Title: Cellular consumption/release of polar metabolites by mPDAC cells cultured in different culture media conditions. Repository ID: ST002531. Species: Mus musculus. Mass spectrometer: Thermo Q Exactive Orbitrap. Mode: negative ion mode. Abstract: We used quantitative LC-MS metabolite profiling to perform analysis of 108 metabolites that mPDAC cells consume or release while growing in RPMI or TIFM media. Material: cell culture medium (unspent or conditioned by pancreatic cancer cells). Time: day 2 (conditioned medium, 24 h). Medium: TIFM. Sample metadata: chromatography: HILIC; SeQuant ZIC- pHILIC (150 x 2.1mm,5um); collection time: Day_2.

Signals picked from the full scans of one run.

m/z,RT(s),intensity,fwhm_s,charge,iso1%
244.096,539,5.0e4,7,-,-
463.881,539,3.1e4,7,-,-
76.971,540,2.3e5,16,-,-
260.054,540,2.0e5,10,-,-
289.911,540,1.8e5,23,-,-
270.900,540,1.7e5,11,-,-
194.053,540,1.5e5,22,-,-
171.833,540,8.3e4,12,-,-
201.115,540,6.8e4,5,-,-
152.873,540,6.2e4,10,-,-
329.155,540,5.4e4,17,-,-
353.057,540,5.3e4,12,-,-
140.011,540,5.1e4,7,-,-
185.078,540,4.0e4,8,-,-
173.002,540,3.7e4,8,-,-
668.562,540,3.7e4,7,-,-
275.100,540,3.6e4,7,-,-
159.068,540,3.4e4,6,-,-
116.036,540,2.9e4,12,-,-
88.041,540,2.3e4,11,-,-
351.060,542,1.9e5,10,-,-
219.047,542,1.5e5,10,-,-
313.043,542,1.3e5,10,-,-
158.035,542,1.2e5,11,-,-
285.048,542,9.5e4,8,-,-
201.804,542,8.1e4,24,-,-
252.069,542,7.4e4,19,-,-
269.903,542,7.1e4,12,-,-
97.005,542,6.0e4,12,-,-
310.930,542,4.2e4,8,-,-
115.968,542,4.1e4,10,-,-
114.032,543,2.2e5,10,-,-
150.888,543,1.6e5,18,-,-
98.957,543,1.2e5,16,-,-
423.982,543,1.0e5,7,-,-
350.360,543,6.0e4,30,-,-
188.438,543,5.3e4,5,-,-
192.243,543,4.9e4,16,-,-
74.205,543,4.8e4,15,-,-
166.837,543,4.4e4,13,-,-
